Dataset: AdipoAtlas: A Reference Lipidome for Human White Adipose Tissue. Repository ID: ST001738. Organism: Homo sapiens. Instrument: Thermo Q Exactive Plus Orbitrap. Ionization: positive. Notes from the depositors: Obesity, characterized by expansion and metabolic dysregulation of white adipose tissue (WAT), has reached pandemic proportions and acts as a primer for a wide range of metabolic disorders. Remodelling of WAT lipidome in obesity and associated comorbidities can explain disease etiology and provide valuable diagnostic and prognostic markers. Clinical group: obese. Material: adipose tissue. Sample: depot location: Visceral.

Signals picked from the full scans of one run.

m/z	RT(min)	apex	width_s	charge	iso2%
158.027	0.08	3.7e7	6	-	-
158.027	0.16	4.4e7	6	1	5
124.087	0.17	1.2e7	2	-	-
123.079	0.17	8.9e6	2	1	2
124.087	0.19	2.1e7	4	1	-
123.079	0.20	1.2e7	4	1	2
158.027	0.22	3.8e7	4	-	-
124.087	0.31	1.1e7	4	1	-
141.000	0.32	1.3e7	6	-	-
123.079	0.35	9.9e6	6	1	-
158.027	0.37	4.4e7	11	-	-
141.000	0.37	1.4e7	4	-	-
141.000	0.41	8.0e6	4	-	-
141.000	0.48	9.8e6	2	-	-
231.116	0.49	1.0e7	10	1	-
144.982	0.50	2.6e7	4	-	-
146.980	0.50	1.2e7	4	-	-
111.092	0.50	4.2e7	2	-	-
102.092	0.50	4.0e7	2	1	-
125.107	0.50	3.3e7	2	-	-
155.118	0.50	2.8e7	2	-	-
139.123	0.50	2.0e7	2	-	-
114.092	0.50	2.0e7	2	-	-
113.108	0.50	1.9e7	2	-	-
116.107	0.50	1.8e7	2	-	-
136.087	0.50	1.7e7	2	-	-
127.123	0.50	1.5e7	2	-	-
143.118	0.50	1.3e7	2	-	-
112.087	0.50	1.3e7	3	-	-
139.087	0.50	1.2e7	2	-	-
128.107	0.50	1.2e7	2	-	-
124.087	0.50	1.2e7	2	-	-
129.102	0.50	1.0e7	2	-	-
130.123	0.50	1.0e7	2	-	-
142.123	0.50	9.6e6	2	-	-
205.145	0.50	9.3e6	2	-	-
156.138	0.50	9.3e6	3	-	-
112.076	0.50	9.0e6	2	-	-
171.149	0.50	8.6e6	2	-	-
115.123	0.50	8.3e6	2	-	-
100.076	0.50	8.1e6	6	-	-
144.138	0.50	8.0e6	2	-	-
277.202	0.50	6.4e6	2	-	-
151.098	0.50	6.4e6	2	-	-
212.176	0.50	6.4e6	3	-	-
233.176	0.50	6.3e6	2	-	-
144.982	0.65	9.6e6	7	-	-
100.076	0.65	6.3e6	8	-	-
158.027	0.67	6.7e6	13	-	-
144.982	0.76	8.9e6	4	-	-
144.982	0.78	9.1e6	9	-	-
144.982	0.84	9.3e6	4	-	-
118.123	0.91	1.2e7	2	-	-
118.123	0.93	2.8e7	2	-	-
118.123	0.95	5.6e7	2	-	-
189.073	0.97	2.6e7	8	1	-
216.923	0.97	1.5e7	5	-	-
294.939	0.97	8.7e6	6	1	-
159.028	0.97	8.6e6	13	1	-
226.951	0.98	9.2e7	6	1	1
202.180	0.98	3.9e7	8	1	-
158.964	0.98	1.9e7	7	1	-
362.926	0.98	1.6e7	5	1	-
430.914	0.98	1.4e7	5	1	-
137.046	0.98	8.9e6	13	1	-
498.901	0.98	6.9e6	4	1	-
606.370	0.98	6.3e6	7	2	-
118.123	0.99	8.5e7	2	1	-
104.107	0.99	6.6e6	9	-	-
114.067	0.99	6.3e6	9	-	-
118.123	1.00	8.8e7	7	1	-
173.078	1.00	3.5e7	7	1	-
129.052	1.00	2.1e7	9	1	-
217.105	1.00	2.0e7	6	1	-
316.212	1.00	1.5e7	8	1	-
261.131	1.00	9.6e6	5	1	-
476.307	1.00	7.5e6	8	1	-
195.123	1.01	3.0e7	10	1	-
239.149	1.01	2.0e7	9	1	-
344.228	1.01	1.5e7	8	1	-
300.202	1.01	1.3e7	9	1	12
388.254	1.01	1.1e7	9	1	-
432.280	1.01	8.4e6	8	1	-
256.175	1.01	6.7e6	9	1	-
283.175	1.01	6.3e6	8	1	-
248.222	1.01	1.3e7	9	-	-
133.076	1.07	3.3e7	5	1	-
151.097	1.07	1.6e7	11	1	-
235.180	1.08	5.1e7	10	1	1
123.056	1.08	2.3e7	11	1	-
133.076	1.09	3.4e7	6	1	-
100.076	1.13	6.5e6	55	1	-
114.092	1.14	2.2e7	8	1	-
165.048	1.20	1.3e7	9	1	4
214.090	1.20	1.2e8	91	-	-
158.027	1.20	7.6e6	41	-	-
207.159	1.29	7.3e7	8	1	1
224.186	1.29	2.1e7	8	1	1
198.185	1.35	9.7e6	68	-	-
205.079	1.39	7.4e7	9	1	4
295.217	1.42	8.3e6	19	-	-
144.982	1.46	7.5e6	21	-	-
228.196	1.65	3.3e7	17	1	-
250.178	1.65	9.4e6	17	1	-
381.177	1.69	6.2e6	27	1	2
158.027	1.74	6.4e6	25	-	-
314.171	1.77	1.6e7	25	1	1
198.185	1.84	1.5e7	19	-	-
144.982	1.87	9.1e6	34	-	-
171.138	2.03	2.0e7	13	1	1
286.144	2.04	2.2e7	18	1	1
294.227	2.04	2.4e7	13	1	1
277.201	2.04	2.2e7	13	1	1
333.142	2.05	7.2e6	22	1	2
328.187	2.08	1.0e8	20	1	-
144.982	2.15	8.3e6	17	-	-
158.027	2.38	6.4e6	30	-	-
144.982	2.40	8.2e6	3	-	-
415.211	2.41	6.7e7	16	1	3
460.269	2.41	1.2e7	16	1	5
119.086	2.41	7.7e6	8	-	-
432.238	2.45	5.1e7	16	1	4
144.982	2.45	8.4e6	25	-	-
446.275	2.72	6.3e6	15	1	3
358.201	2.74	6.3e6	13	1	3
158.027	2.77	6.5e6	7	-	-
198.185	2.82	1.1e7	108	-	-
144.982	2.85	6.5e6	3	-	-
158.027	2.88	6.3e6	5	-	-
144.982	2.93	7.7e6	2	-	-
144.982	2.94	8.3e6	6	-	-
158.027	3.02	6.5e6	12	-	-
144.982	3.16	8.0e6	10	-	-
144.982	3.23	8.0e6	12	-	-
309.206	3.37	6.7e6	12	1	2
144.982	3.44	8.0e6	31	-	-
294.206	3.47	2.7e7	12	1	1
221.117	3.48	6.5e6	12	1	1
158.027	3.50	7.3e6	30	-	-
267.172	3.77	4.3e7	11	1	1
211.109	3.77	1.0e7	11	1	1
100.076	3.82	6.4e6	37	-	-
158.027	3.88	7.7e6	17	-	-
149.023	3.96	1.4e7	3	-	-
286.274	3.98	1.5e7	13	1	2
308.256	3.98	1.0e7	13	-	-
158.027	4.00	6.9e6	9	-	-
144.982	4.07	8.3e6	14	-	-
149.023	4.08	1.5e8	4	-	-
206.089	4.12	8.0e6	4	-	-
158.027	4.14	8.0e6	7	-	-
279.159	4.20	2.5e8	11	1	1
149.023	4.20	2.1e8	10	1	1
205.086	4.20	9.3e7	11	1	1
301.141	4.20	4.4e7	12	1	1
150.027	4.20	1.8e7	11	1	1
317.115	4.20	8.3e6	12	1	8
144.982	4.20	7.8e6	4	-	-
324.217	4.21	8.2e6	12	1	-
144.982	4.23	8.0e6	4	-	-
158.027	4.25	6.6e6	5	-	-
100.076	4.27	6.7e6	19	-	-
158.027	4.31	6.3e6	4	-	-
144.982	4.33	8.5e6	10	-	-
393.275	4.37	6.8e6	11	1	2
474.296	4.45	1.3e7	11	1	4
144.982	4.47	8.6e6	11	-	-
288.290	4.49	1.5e7	13	1	1
310.271	4.53	9.5e6	13	1	2
158.027	4.53	7.8e6	17	-	-
144.982	4.77	8.3e6	13	-	-
144.982	4.85	8.2e6	3	-	-
158.027	4.89	8.0e6	20	-	-
282.279	4.94	9.2e6	12	-	-
300.290	4.95	3.8e7	12	-	-
322.272	4.95	2.7e7	14	1	2
301.293	4.97	7.2e6	12	-	-
407.290	4.99	1.1e7	10	1	3
158.027	5.12	7.5e6	4	-	-
144.982	5.17	7.6e6	2	-	-
520.340	5.19	1.2e7	13	1	-
144.982	5.30	8.8e6	16	-	-
158.027	5.41	8.8e6	15	1	-
546.354	5.53	9.0e6	10	1	6
158.027	5.58	8.0e6	4	-	-
144.982	5.61	8.9e6	15	-	-
100.076	5.61	6.6e6	5	-	-
158.027	5.65	8.0e6	6	-	-
144.982	5.67	7.7e6	3	-	-
144.982	5.72	8.8e6	6	-	-
144.982	5.77	8.4e6	3	-	-
144.982	5.80	9.0e6	9	-	-
158.027	5.83	7.1e6	3	-	-
496.340	5.88	6.6e6	15	1	4
144.982	5.96	9.3e6	3	-	-
158.027	5.96	7.7e6	6	-	-
144.982	6.03	9.1e6	5	-	-
529.399	6.15	7.2e6	13	1	5
144.982	6.19	8.6e6	3	-	-
104.107	6.23	8.3e6	4	-	-
